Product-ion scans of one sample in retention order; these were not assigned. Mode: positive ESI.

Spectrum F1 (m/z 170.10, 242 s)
55.935 <4>; 65.039 <1>; 70.959 <1>; 88.969 <2>; 92.050 <14>; 93.058 <21>; 114.972 <2>; 128.951 <22>; 128.971 <1>; 146.962 <19>; 146.980 <3>; 153.070 <1>; 170.097 <100>

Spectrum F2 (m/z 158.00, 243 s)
78.998 <14>; 97.008 <49>; 102.092 <3>; 106.992 <27>; 125.003 <100>; 139.018 <4>; 148.019 <3>; 158.003 <2>

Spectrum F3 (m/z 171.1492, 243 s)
53.940 <2>; 55.055 <9>; 69.071 <2>; 72.045 <53>; 83.086 <15>; 88.953 <2>; 89.072 <52>; 92.050 <1>; 93.058 <3>; 94.061 <2>; 97.008 <4>; 120.024 <1>; 121.950 <1>; 126.956 <4>; 130.008 <4>; 144.966 <1>; 147.964 <1>; 148.018 <6>; 171.149 <100>

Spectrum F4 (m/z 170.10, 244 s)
55.935 <6>; 70.958 <1>; 87.945 <1>; 88.969 <3>; 92.050 <16>; 93.058 <21>; 100.025 <1>; 105.956 <1>; 111.985 <1>; 113.964 <1>; 114.972 <1>; 123.966 <1>; 128.951 <27>; 128.971 <2>; 146.962 <24>; 146.980 <3>; 148.978 <1>; 170.097 <100>

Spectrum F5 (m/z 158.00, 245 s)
78.998 <13>; 97.008 <47>; 102.092 <3>; 106.992 <28>; 125.003 <100>; 139.018 <5>; 148.019 <4>; 158.003 <3>

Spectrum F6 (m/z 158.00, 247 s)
78.998 <15>; 97.008 <48>; 102.092 <3>; 106.992 <27>; 125.003 <100>; 139.018 <4>; 148.019 <3>; 158.003 <3>

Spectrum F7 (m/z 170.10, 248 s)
55.935 <5>; 65.040 <1>; 70.959 <1>; 88.969 <4>; 90.948 <1>; 92.050 <13>; 93.058 <19>; 113.964 <1>; 114.972 <2>; 128.951 <29>; 128.971 <1>; 146.962 <26>; 146.980 <5>; 170.097 <100>

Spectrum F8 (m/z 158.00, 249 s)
78.998 <15>; 97.008 <53>; 102.092 <3>; 106.992 <28>; 111.024 <2>; 125.003 <100>; 139.018 <5>; 148.019 <4>; 158.003 <2>

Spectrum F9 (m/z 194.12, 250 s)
58.066 <14>; 95.049 <2>; 96.053 <2>; 107.050 <14>; 123.044 <2>; 124.048 <3>; 135.044 <51>; 137.059 <2>; 149.059 <1>; 170.972 <2>; 194.117 <100>

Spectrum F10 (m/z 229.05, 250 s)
67.055 <4>; 70.066 <52>; 75.000 <3>; 83.087 <3>; 229.051 <100>

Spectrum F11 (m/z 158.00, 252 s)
78.998 <16>; 97.008 <51>; 102.092 <4>; 106.992 <29>; 125.003 <100>; 139.018 <4>; 148.019 <4>; 158.003 <3>

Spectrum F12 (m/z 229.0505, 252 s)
70.066 <40>; 99.008 <2>; 105.936 <2>; 229.051 <100>

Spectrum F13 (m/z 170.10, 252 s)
55.935 <6>; 65.039 <1>; 70.959 <2>; 72.938 <1>; 88.969 <4>; 90.948 <1>; 92.050 <14>; 93.058 <22>; 105.955 <1>; 111.984 <1>; 113.964 <1>; 114.972 <1>; 128.951 <27>; 146.961 <25>; 146.980 <4>; 160.977 <1>; 170.096 <100>

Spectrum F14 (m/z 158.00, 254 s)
78.998 <15>; 97.008 <51>; 102.092 <4>; 106.992 <27>; 125.003 <100>; 139.018 <4>; 148.018 <4>; 158.003 <3>

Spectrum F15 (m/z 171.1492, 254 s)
55.055 <11>; 69.071 <4>; 72.045 <55>; 83.086 <16>; 88.953 <3>; 89.072 <63>; 94.061 <2>; 97.008 <3>; 120.024 <3>; 126.956 <3>; 130.008 <3>; 144.966 <3>; 148.019 <8>; 171.149 <100>

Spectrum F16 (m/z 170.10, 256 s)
55.935 <5>; 65.039 <1>; 67.022 <2>; 70.958 <1>; 72.938 <1>; 83.050 <1>; 88.969 <4>; 90.948 <1>; 92.050 <12>; 93.058 <22>; 105.955 <1>; 114.972 <1>; 128.951 <29>; 128.971 <1>; 146.961 <23>; 146.980 <4>; 153.070 <1>; 160.977 <1>; 170.097 <100>

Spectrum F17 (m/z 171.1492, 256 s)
53.940 <2>; 55.055 <8>; 69.071 <3>; 72.045 <56>; 83.086 <16>; 88.953 <1>; 89.072 <56>; 92.050 <1>; 93.058 <3>; 97.008 <4>; 120.024 <1>; 126.956 <3>; 130.008 <3>; 148.018 <6>; 171.149 <100>

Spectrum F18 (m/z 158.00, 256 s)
78.998 <16>; 97.008 <49>; 102.092 <3>; 106.992 <27>; 125.003 <100>; 139.018 <4>; 148.019 <4>

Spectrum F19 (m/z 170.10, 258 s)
55.935 <5>; 65.039 <1>; 70.959 <2>; 88.969 <4>; 92.050 <13>; 93.058 <19>; 105.956 <1>; 111.985 <1>; 113.964 <1>; 114.972 <2>; 128.951 <27>; 128.971 <1>; 146.962 <26>; 148.978 <1>; 160.977 <1>; 170.097 <100>

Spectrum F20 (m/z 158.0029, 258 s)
78.998 <15>; 97.008 <48>; 102.092 <4>; 106.992 <28>; 125.003 <100>; 139.019 <4>; 148.019 <3>

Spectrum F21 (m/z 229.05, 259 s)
57.071 <3>; 70.066 <70>; 88.076 <3>; 99.008 <3>; 109.102 <5>; 134.930 <2>; 173.116 <3>; 200.228 <2>; 229.050 <100>

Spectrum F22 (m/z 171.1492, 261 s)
55.055 <10>; 69.071 <3>; 72.045 <56>; 83.086 <13>; 88.953 <1>; 89.072 <63>; 94.061 <1>; 97.008 <4>; 120.024 <2>; 126.956 <4>; 130.008 <3>; 144.966 <1>; 148.019 <6>; 171.149 <100>

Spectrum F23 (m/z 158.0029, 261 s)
78.998 <14>; 97.008 <48>; 102.092 <3>; 106.992 <29>; 125.003 <100>; 139.018 <4>; 148.019 <4>; 158.003 <3>

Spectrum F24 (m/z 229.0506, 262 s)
57.071 <3>; 70.066 <23>; 76.910 <2>; 101.869 <2>; 129.840 <2>; 229.051 <100>

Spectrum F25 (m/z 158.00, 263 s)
78.998 <14>; 97.008 <51>; 102.092 <3>; 106.992 <27>; 125.003 <100>; 139.018 <4>; 148.019 <4>; 158.003 <2>

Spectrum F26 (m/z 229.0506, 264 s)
70.066 <13>; 81.070 <2>; 126.014 <2>; 151.090 <2>; 198.170 <2>; 229.051 <100>

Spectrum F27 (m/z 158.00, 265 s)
78.998 <14>; 97.008 <49>; 102.092 <4>; 106.992 <29>; 125.003 <100>; 139.018 <4>; 148.019 <4>; 158.003 <3>

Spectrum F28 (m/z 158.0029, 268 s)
78.998 <14>; 97.008 <50>; 102.092 <4>; 106.992 <28>; 125.003 <100>; 139.018 <4>; 148.019 <3>; 158.003 <2>

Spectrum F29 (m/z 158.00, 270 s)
78.998 <13>; 97.008 <51>; 102.092 <4>; 106.992 <29>; 125.003 <100>; 139.019 <4>; 148.019 <4>; 158.003 <2>

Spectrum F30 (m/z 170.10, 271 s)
55.935 <4>; 65.039 <1>; 70.959 <1>; 88.969 <2>; 92.050 <14>; 93.058 <19>; 114.972 <2>; 128.951 <21>; 146.962 <18>; 146.980 <3>; 153.070 <1>; 170.097 <100>

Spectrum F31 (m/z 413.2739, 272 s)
58.066 <16>; 70.066 <60>; 169.134 <28>; 197.128 <23>; 217.155 <4>; 258.756 <2>; 282.181 <9>; 301.143 <3>; 413.271 <100>

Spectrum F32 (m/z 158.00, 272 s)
57.071 <2>; 78.998 <14>; 97.008 <48>; 102.092 <5>; 106.992 <28>; 125.003 <100>; 139.018 <5>; 148.019 <4>; 158.003 <2>

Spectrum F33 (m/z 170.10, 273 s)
55.935 <4>; 65.039 <1>; 66.068 <3>; 70.959 <1>; 88.969 <3>; 92.050 <12>; 93.058 <22>; 114.972 <1>; 128.951 <18>; 128.972 <1>; 146.961 <16>; 146.982 <2>; 153.070 <1>; 170.097 <100>

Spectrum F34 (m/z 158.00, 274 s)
78.998 <16>; 97.008 <54>; 102.092 <5>; 106.992 <29>; 125.003 <100>; 139.018 <4>; 148.019 <4>

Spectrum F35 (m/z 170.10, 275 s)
55.935 <4>; 65.039 <2>; 70.959 <1>; 88.969 <2>; 92.050 <13>; 93.058 <20>; 105.956 <1>; 114.972 <1>; 128.951 <19>; 146.962 <16>; 146.982 <2>; 153.070 <1>; 160.976 <1>; 170.097 <100>

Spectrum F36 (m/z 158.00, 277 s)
78.998 <14>; 97.008 <47>; 102.092 <5>; 106.992 <27>; 125.003 <100>; 139.018 <4>; 148.019 <3>; 158.003 <3>

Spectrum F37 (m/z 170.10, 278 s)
55.935 <4>; 65.039 <1>; 88.969 <2>; 92.050 <15>; 93.058 <21>; 114.972 <1>; 128.951 <18>; 143.085 <1>; 146.961 <16>; 146.982 <2>; 153.070 <1>; 170.097 <100>

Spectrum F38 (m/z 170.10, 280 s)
55.935 <4>; 65.039 <1>; 69.071 <1>; 70.959 <1>; 88.969 <3>; 92.050 <14>; 93.058 <19>; 128.951 <19>; 146.962 <16>; 146.982 <2>; 153.070 <1>; 170.097 <100>

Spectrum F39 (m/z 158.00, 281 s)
57.071 <2>; 78.998 <15>; 97.008 <51>; 102.092 <5>; 106.992 <26>; 125.003 <100>; 139.018 <4>; 148.019 <4>; 158.003 <3>

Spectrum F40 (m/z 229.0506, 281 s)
60.045 <4>; 67.055 <4>; 111.075 <3>; 185.101 <20>; 194.107 <13>; 229.051 <100>

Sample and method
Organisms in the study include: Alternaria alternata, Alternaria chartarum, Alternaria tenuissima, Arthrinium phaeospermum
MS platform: Q Exactive Plus
Preparation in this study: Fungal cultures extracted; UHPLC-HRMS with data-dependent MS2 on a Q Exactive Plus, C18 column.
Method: UHPLC-HRMS ddMS2 C18 Q Exactive Plus
Dataset: environmental fungi dataset 01
